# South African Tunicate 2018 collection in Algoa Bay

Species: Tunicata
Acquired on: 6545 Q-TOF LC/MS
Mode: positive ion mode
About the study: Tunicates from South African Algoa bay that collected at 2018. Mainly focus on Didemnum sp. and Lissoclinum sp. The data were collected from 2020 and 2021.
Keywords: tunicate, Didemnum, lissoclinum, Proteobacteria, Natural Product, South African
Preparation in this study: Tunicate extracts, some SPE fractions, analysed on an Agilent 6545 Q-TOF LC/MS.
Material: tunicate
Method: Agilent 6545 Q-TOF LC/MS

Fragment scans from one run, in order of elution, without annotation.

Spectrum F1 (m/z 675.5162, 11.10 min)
m/z | height
----- | -----
136.0358 | 28
138.0511 | 9
175.0731 | 8
184.0737 | 100
266.1665 | 11
315.2283 | 11
363.2438 | 9
590.4856 | 7
641.5239 | 5
642.5229 | 3
675.5162 | 36

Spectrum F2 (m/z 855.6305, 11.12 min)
m/z | height
----- | -----
97.1000 | 13
97.1101 | 3
183.1144 | 14
184.0745 | 8
226.1695 | 2
322.1705 | 6
425.2237 | 19
460.2029 | 4
490.2124 | 13
558.4229 | 4
573.3270 | 10
672.4945 | 5
675.4989 | 8
677.5386 | 2
705.4901 | 5
728.4818 | 3
741.4360 | 14
768.5234 | 5
795.6104 | 100
796.5095 | 10
796.6172 | 87
797.0071 | 2
797.4892 | 6
797.6169 | 13
820.6063 | 3
837.0632 | 5
837.6570 | 10
855.6218 | 13

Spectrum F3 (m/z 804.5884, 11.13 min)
m/z | height
----- | -----
72.0899 | 1
84.0163 | 1
86.0950 | 4
111.0435 | 6
112.0466 | 1
113.0175 | 2
135.1154 | 2
146.9824 | 5
150.0526 | 3
151.0585 | 2
153.0532 | 5
184.0729 | 25
185.0733 | 5
265.1021 | 2
376.3192 | 2
386.2320 | 2
390.3342 | 3
398.2287 | 3
403.1696 | 1
480.3085 | 1
481.3022 | 3
495.3224 | 1
535.3969 | 1
622.4800 | 2
624.5020 | 2
624.5402 | 2
637.5015 | 1
804.5952 | 100

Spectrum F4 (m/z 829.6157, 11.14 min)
m/z | height
----- | -----
184.0724 | 87
769.5987 | 12
770.5912 | 3
772.4213 | 3
829.6139 | 100

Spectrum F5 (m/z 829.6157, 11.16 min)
m/z | height
----- | -----
55.0526 | 15
57.0709 | 11
60.0788 | 16
84.0184 | 9
86.0951 | 47
91.0522 | 6
95.0088 | 10
124.9992 | 8
184.0726 | 100
203.0498 | 8
402.3315 | 5
416.3504 | 5
417.3559 | 5
422.3701 | 6
424.2477 | 4
445.3020 | 4
461.2782 | 7
492.2915 | 7
496.3120 | 7
499.3589 | 16
514.3824 | 6
593.4292 | 8
648.5000 | 12
659.3726 | 6
660.5318 | 7
670.5564 | 9
679.4923 | 5
769.5963 | 35

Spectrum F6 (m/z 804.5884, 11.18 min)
m/z | height
----- | -----
153.0555 | 3
171.0645 | 2
184.0726 | 8
198.0851 | 1
213.0857 | 2
348.2894 | 3
421.2632 | 2
494.3242 | 5
620.4675 | 2
621.4747 | 2
625.4835 | 1
645.5858 | 2
749.4997 | 2
787.5945 | 1
801.6737 | 1
804.5960 | 100

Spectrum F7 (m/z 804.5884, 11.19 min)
m/z | height
----- | -----
86.0962 | 4
95.0493 | 6
149.0313 | 4
154.0585 | 2
184.0721 | 24
210.0746 | 1
224.1360 | 2
247.1491 | 4
376.2936 | 4
376.3192 | 2
520.3357 | 2
694.1466 | 1
770.5564 | 1
790.4868 | 1
804.5939 | 100

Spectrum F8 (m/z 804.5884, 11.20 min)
m/z | height
----- | -----
81.0689 | 10
83.0503 | 8
86.0951 | 8
184.0725 | 52
185.0390 | 8
186.0760 | 6
214.0095 | 5
265.1069 | 1
289.2150 | 7
317.2849 | 5
331.1754 | 4
376.3242 | 2
383.2228 | 9
390.3352 | 2
424.3277 | 4
476.3004 | 3
539.2300 | 2
548.4332 | 2
555.4360 | 5
576.3844 | 1
621.4803 | 5
682.5406 | 1
772.5948 | 2
774.5858 | 2
804.5935 | 100

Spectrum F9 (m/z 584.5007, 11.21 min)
m/z | height
----- | -----
584.4442 | 1
584.5010 | 100
584.5977 | 1

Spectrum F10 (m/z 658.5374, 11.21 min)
m/z | height
----- | -----
138.0529 | 42
150.0656 | 21
151.0710 | 26
179.1252 | 36
179.1773 | 1
219.0977 | 65
235.1884 | 40
292.2238 | 8
292.2596 | 23
293.2632 | 12
335.2793 | 8
344.1713 | 12
388.3097 | 27
390.3007 | 9
391.2969 | 17
405.3250 | 9
419.3368 | 95
420.3367 | 10
433.3383 | 14
484.3772 | 9
489.3754 | 38
501.3774 | 18
514.7272 | 9
533.3942 | 14
640.5830 | 11
658.5370 | 100

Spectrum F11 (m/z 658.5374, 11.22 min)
m/z | height
----- | -----
82.0248 | 20
95.0334 | 23
106.0394 | 52
106.0672 | 4
121.0242 | 79
125.0460 | 7
133.0606 | 17
150.0651 | 69
150.0880 | 24
151.0667 | 37
163.0924 | 11
168.0942 | 6
180.0623 | 45
219.0983 | 74
220.1023 | 38
274.2126 | 15
306.2347 | 17
319.2745 | 7
332.2310 | 12
334.2675 | 18
336.2762 | 19
388.3204 | 24
389.3140 | 35
391.3038 | 14
448.3339 | 100
485.3888 | 6
488.3677 | 10
489.3729 | 17

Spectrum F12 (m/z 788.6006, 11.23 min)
m/z | height
----- | -----
96.0819 | 1
184.0722 | 29
258.1988 | 1
338.3859 | 1
428.2674 | 2
463.2746 | 2
628.5839 | 14
629.5963 | 6
706.5197 | 2
717.5963 | 2
733.4050 | 3
752.5212 | 1
770.6328 | 3
774.6341 | 1
785.9225 | 3
788.5999 | 100

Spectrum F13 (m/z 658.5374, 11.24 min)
m/z | height
----- | -----
67.0526 | 30
106.0264 | 52
125.0452 | 50
150.0656 | 21
219.0974 | 12
321.2927 | 20
391.3016 | 14
419.3351 | 31
448.3327 | 29
488.3672 | 14
514.3846 | 22
519.3823 | 15
566.3546 | 3
640.5234 | 25
641.5679 | 4
658.5366 | 100

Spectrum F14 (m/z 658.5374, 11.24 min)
m/z | height
----- | -----
133.0655 | 17
138.0519 | 27
150.0653 | 83
150.1178 | 3
176.1043 | 68
219.1004 | 100
236.1653 | 45
262.1167 | 8
278.1737 | 60
292.2246 | 37
292.2596 | 28
388.3146 | 17
389.3177 | 24
391.3009 | 25
402.2679 | 22
419.3328 | 30
419.3812 | 7
449.3409 | 27
488.3735 | 48
489.3739 | 30
518.3644 | 21
592.4799 | 14
613.4965 | 34
616.5220 | 28
640.4857 | 17
641.5171 | 3
658.5282 | 8

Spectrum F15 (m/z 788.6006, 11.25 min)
m/z | height
----- | -----
184.0725 | 6
185.0770 | 3
261.1603 | 1
300.2846 | 2
370.3319 | 1
465.4145 | 1
478.1320 | 1
610.5731 | 3
628.5829 | 4
629.5909 | 2
730.4710 | 1
787.0515 | 1
788.5992 | 100

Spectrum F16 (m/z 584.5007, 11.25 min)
m/z | height
----- | -----
60.0441 | 47
144.1371 | 35
183.1141 | 43
318.2695 | 4
584.5046 | 100

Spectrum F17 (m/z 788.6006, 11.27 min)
m/z | height
----- | -----
60.0436 | 4
165.1648 | 2
184.0730 | 8
185.0255 | 1
255.2148 | 2
283.2818 | 1
513.3678 | 1
610.5809 | 3
611.5772 | 2
628.5847 | 10
629.5829 | 2
729.4385 | 1
729.4702 | 2
788.5997 | 100

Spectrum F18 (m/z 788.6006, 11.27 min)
m/z | height
----- | -----
60.0443 | 4
73.0851 | 5
84.0196 | 1
85.0184 | 4
86.0948 | 2
96.0173 | 1
109.1019 | 1
138.0253 | 4
146.9817 | 1
147.1206 | 1
162.1307 | 3
184.0728 | 28
185.0769 | 6
212.1073 | 4
300.2865 | 3
306.1134 | 2
337.2444 | 2
430.3684 | 1
589.7333 | 1
593.5727 | 2
607.4596 | 1
610.5746 | 3
612.5244 | 1
626.5538 | 3
627.5486 | 1
703.5352 | 4
705.4925 | 1
788.6018 | 100

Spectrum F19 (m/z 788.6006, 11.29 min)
m/z | height
----- | -----
156.0403 | 3
184.0719 | 22
255.2107 | 1
370.3314 | 1
400.2982 | 4
449.3764 | 1
610.5481 | 1
610.5804 | 3
611.5867 | 1
623.5052 | 2
628.5890 | 6
629.5878 | 2
629.9236 | 1
661.5248 | 1
788.6008 | 100

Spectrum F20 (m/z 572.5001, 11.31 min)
m/z | height
----- | -----
94.0631 | 10
572.5022 | 100

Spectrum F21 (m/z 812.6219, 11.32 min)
m/z | height
----- | -----
81.0681 | 3
168.0756 | 2
184.0739 | 2
503.0928 | 1
522.2639 | 1
753.5007 | 1
755.4691 | 2
812.6215 | 100

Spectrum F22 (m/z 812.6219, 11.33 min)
m/z | height
----- | -----
72.0802 | 8
73.0867 | 2
184.0728 | 9
185.1342 | 1
187.1491 | 5
197.0534 | 2
312.2552 | 1
371.1477 | 1
376.2155 | 1
447.3191 | 2
482.2029 | 1
487.2168 | 1
502.3334 | 3
512.9433 | 1
563.4515 | 1
609.4904 | 2
623.4910 | 2
631.4692 | 2
632.4736 | 5
718.5016 | 4
754.5029 | 3
755.4669 | 1
791.1792 | 1
812.6235 | 100

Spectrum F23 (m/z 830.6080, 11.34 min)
m/z | height
----- | -----
80.9726 | 3
86.0985 | 3
87.0987 | 1
113.0201 | 6
125.0006 | 4
160.0299 | 2
184.0730 | 71
185.0956 | 1
186.0761 | 8
227.1481 | 4
267.1275 | 2
321.2396 | 3
342.1822 | 2
393.1690 | 3
404.3510 | 11
464.1925 | 3
492.4006 | 8
492.6928 | 2
529.3909 | 6
636.4471 | 4
649.5239 | 2
650.4780 | 5
650.5425 | 5
671.5381 | 2
717.5209 | 2
758.5160 | 2
778.3122 | 1
830.6119 | 100

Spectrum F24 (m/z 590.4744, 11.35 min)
m/z | height
----- | -----
262.2495 | 2
290.2731 | 2
349.2533 | 4
559.3101 | 2
590.4758 | 100

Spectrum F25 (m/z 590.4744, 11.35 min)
m/z | height
----- | -----
95.0502 | 66
139.0234 | 86
348.2537 | 100
349.2582 | 48
590.4755 | 58

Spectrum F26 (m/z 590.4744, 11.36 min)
m/z | height
----- | -----
572.5366 | 3
574.5588 | 2
590.4766 | 100

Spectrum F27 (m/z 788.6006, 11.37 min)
m/z | height
----- | -----
97.0627 | 7
145.0966 | 3
184.0755 | 33
610.5750 | 6
611.5787 | 7
628.5862 | 24
629.4614 | 1
629.5916 | 6
646.4998 | 5
729.4695 | 3
731.4761 | 4
732.4580 | 3
788.5993 | 100

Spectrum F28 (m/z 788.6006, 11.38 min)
m/z | height
----- | -----
170.0543 | 4
177.1645 | 6
184.0721 | 25
273.2192 | 5
280.9500 | 1
424.3762 | 3
610.5474 | 4
610.5743 | 6
611.5835 | 2
628.5861 | 19
629.5854 | 8
630.5795 | 4
730.3776 | 1
771.5530 | 2
788.6008 | 100

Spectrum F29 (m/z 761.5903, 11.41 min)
m/z | height
----- | -----
86.0942 | 6
184.0735 | 13
453.2224 | 3
654.5096 | 2
702.4521 | 3
702.6519 | 3
723.5261 | 1
761.5894 | 100

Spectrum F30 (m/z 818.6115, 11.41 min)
m/z | height
----- | -----
184.0719 | 14
185.0731 | 5
495.2650 | 2
818.6102 | 100

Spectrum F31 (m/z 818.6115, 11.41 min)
m/z | height
----- | -----
83.0482 | 11
86.0950 | 9
154.8270 | 3
156.0403 | 3
162.9564 | 18
184.0737 | 39
184.1041 | 1
185.0751 | 9
186.0764 | 15
193.1958 | 8
379.2293 | 3
390.3370 | 7
417.2357 | 3
424.2920 | 1
440.2812 | 17
605.5681 | 3
612.3950 | 2
637.4739 | 4
654.5274 | 1
655.5309 | 5
657.7076 | 4
663.4573 | 5
681.5189 | 8
745.5477 | 4
775.5068 | 6
785.5704 | 2
818.6097 | 100

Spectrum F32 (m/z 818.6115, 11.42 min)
m/z | height
----- | -----
86.0964 | 17
104.1079 | 5
127.0362 | 7
147.0456 | 7
184.0739 | 100
203.1452 | 8
258.9769 | 27
353.2042 | 14
376.3147 | 15
377.2320 | 6
378.1769 | 10
385.2434 | 6
431.5242 | 7
451.1938 | 28
484.3166 | 8
490.2967 | 10
494.3070 | 33
504.2865 | 6
504.8221 | 5
566.3591 | 15
568.3719 | 30
638.5401 | 6
640.4887 | 15
640.5512 | 13
657.5486 | 10
800.6420 | 6
801.5948 | 7
818.6100 | 74

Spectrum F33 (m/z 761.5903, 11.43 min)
m/z | height
----- | -----
184.0723 | 21
467.2558 | 3
578.4871 | 1
594.4352 | 4
702.5504 | 4
726.4532 | 2
761.5905 | 100

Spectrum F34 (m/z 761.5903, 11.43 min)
m/z | height
----- | -----
60.0810 | 5
95.0842 | 6
125.0024 | 1
168.0759 | 2
184.0723 | 53
184.8734 | 1
236.1484 | 6
287.0653 | 2
366.2084 | 1
392.2257 | 1
420.2939 | 2
423.1767 | 2
467.2519 | 1
482.3728 | 2
495.2892 | 2
500.3897 | 3
524.3142 | 2
579.4911 | 2
582.4905 | 3
703.4612 | 1
745.6451 | 1
761.5899 | 100

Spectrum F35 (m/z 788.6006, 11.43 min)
m/z | height
----- | -----
86.0949 | 1
184.0734 | 36
196.0741 | 12
518.4672 | 1
541.4130 | 3
563.5581 | 1
593.5740 | 1
610.5775 | 40
611.5795 | 4
628.5858 | 27
628.7380 | 1
629.0692 | 1
629.5864 | 15
729.4200 | 3
788.6007 | 100

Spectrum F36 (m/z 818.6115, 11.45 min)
m/z | height
----- | -----
123.1160 | 1
184.0734 | 5
185.0771 | 4
390.3421 | 1
640.5730 | 1
759.4434 | 1
818.6108 | 100

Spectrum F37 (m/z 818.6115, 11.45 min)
m/z | height
----- | -----
147.0365 | 2
184.0742 | 16
185.0400 | 9
185.2034 | 1
376.3191 | 3
391.3307 | 2
447.3233 | 2
457.3529 | 2
463.2429 | 2
520.3601 | 1
534.3486 | 1
545.3750 | 1
635.4902 | 2
636.4996 | 1
639.5461 | 1
680.4638 | 1
784.6171 | 3
802.5794 | 4
818.6107 | 100

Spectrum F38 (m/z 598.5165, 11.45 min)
m/z | height
----- | -----
598.5174 | 100

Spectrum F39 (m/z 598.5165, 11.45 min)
m/z | height
----- | -----
107.0337 | 26
199.1452 | 31
199.1921 | 1
207.1147 | 11
335.2749 | 45
598.5160 | 100

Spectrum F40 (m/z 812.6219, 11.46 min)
m/z | height
----- | -----
72.0810 | 2
86.0994 | 1
95.0845 | 1
184.0742 | 1
486.6984 | 1
631.4687 | 2
633.5638 | 1
680.7426 | 2
722.5378 | 1
755.4513 | 1
757.4692 | 1
812.6213 | 100

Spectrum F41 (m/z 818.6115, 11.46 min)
m/z | height
----- | -----
81.0692 | 2
184.0720 | 3
461.3454 | 1
633.5955 | 1
703.5249 | 1
751.5560 | 1
759.3497 | 1
818.6116 | 100

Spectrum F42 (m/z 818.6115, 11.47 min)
m/z | height
----- | -----
84.0175 | 2
184.0723 | 7
185.0388 | 2
185.0766 | 1
193.1185 | 1
198.0903 | 1
281.0988 | 1
316.1388 | 1
362.3061 | 1
375.1850 | 1
379.2288 | 1
390.3297 | 4
391.3378 | 2
394.2728 | 2
397.2449 | 2
416.3564 | 1
466.3368 | 2
476.3040 | 1
495.3033 | 1
510.3572 | 2
551.3109 | 1
622.4205 | 1
639.5463 | 1
653.5245 | 1
677.5024 | 1
800.5327 | 1
818.6119 | 100

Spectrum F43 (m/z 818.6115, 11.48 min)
m/z | height
----- | -----
126.0279 | 1
184.0729 | 2
202.0420 | 1
392.2478 | 1
818.6127 | 100

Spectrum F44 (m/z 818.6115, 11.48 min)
m/z | height
----- | -----
60.0814 | 1
95.0095 | 1
121.0641 | 1
167.0335 | 1
184.0724 | 9
185.0426 | 2
390.3334 | 2
494.3064 | 1
504.2854 | 1
639.4235 | 1
654.5209 | 1
736.0507 | 1
785.5688 | 2
802.6023 | 1
818.6119 | 100

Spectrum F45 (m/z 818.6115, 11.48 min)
m/z | height
----- | -----
66.0289 | 5
68.9932 | 5
84.0167 | 8
95.0337 | 4
112.0148 | 6
113.0196 | 15
135.0760 | 7
137.1303 | 10
141.0515 | 11
157.0449 | 7
184.0726 | 15
185.0418 | 51
193.0978 | 9
203.0527 | 19
246.0951 | 4
298.1234 | 14
316.1300 | 5
362.3010 | 9
368.1951 | 5
390.3348 | 25
391.3358 | 30
408.3411 | 8
461.2844 | 4
494.3095 | 10
494.3300 | 5
495.3117 | 13
622.4346 | 8
818.6071 | 100

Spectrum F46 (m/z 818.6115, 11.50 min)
m/z | height
----- | -----
184.0723 | 4
390.3296 | 1
494.3020 | 1
554.3309 | 1
752.5103 | 1
818.6119 | 100

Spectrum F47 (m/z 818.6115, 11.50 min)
m/z | height
----- | -----
86.0959 | 2
95.0081 | 1
95.0871 | 1
112.0507 | 1
126.0253 | 2
184.0723 | 9
305.2260 | 1
390.3333 | 3
447.2519 | 1
472.2376 | 1
478.3510 | 1
480.2988 | 1
494.3058 | 2
622.4198 | 1
638.5375 | 1
640.5812 | 1
658.5474 | 1
800.6028 | 1
802.5839 | 1
818.6107 | 100

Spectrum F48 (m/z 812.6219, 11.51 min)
m/z | height
----- | -----
81.0683 | 3
86.0969 | 5
130.0778 | 3
131.0863 | 4
146.9817 | 6
184.0714 | 6
192.0401 | 3
221.1289 | 1
225.1261 | 3
250.2594 | 2
348.2923 | 3
453.2351 | 4
485.4135 | 1
485.9294 | 1
533.3192 | 3
550.3934 | 1
550.8046 | 1
608.4986 | 2
631.4982 | 3
632.4729 | 1
647.5591 | 1
708.5663 | 1
753.4816 | 1
755.4557 | 2
794.9855 | 1
795.6164 | 1
796.6153 | 1
812.6216 | 100

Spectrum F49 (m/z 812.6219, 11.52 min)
m/z | height
----- | -----
184.0764 | 2
465.3162 | 2
535.5009 | 1
753.4592 | 1
753.9777 | 1
754.4759 | 3
775.5222 | 1
797.6489 | 1
812.6205 | 100

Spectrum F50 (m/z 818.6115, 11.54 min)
m/z | height
----- | -----
82.0389 | 2
95.0107 | 3
108.0019 | 1
113.0210 | 1
157.0454 | 2
162.9554 | 2
184.0730 | 9
185.0393 | 1
249.1448 | 1
390.3313 | 1
418.3694 | 1
461.3741 | 1
476.3719 | 1
494.3063 | 1
495.3104 | 3
537.2969 | 1
639.5414 | 1
656.5598 | 1
734.5024 | 1
803.8927 | 1
818.6110 | 100

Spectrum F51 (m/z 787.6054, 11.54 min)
m/z | height
----- | -----
72.0810 | 3
184.0718 | 6
455.2820 | 3
550.3732 | 1
610.5781 | 1
628.5891 | 6
629.5939 | 1
671.4127 | 2
728.4845 | 1
787.6037 | 100
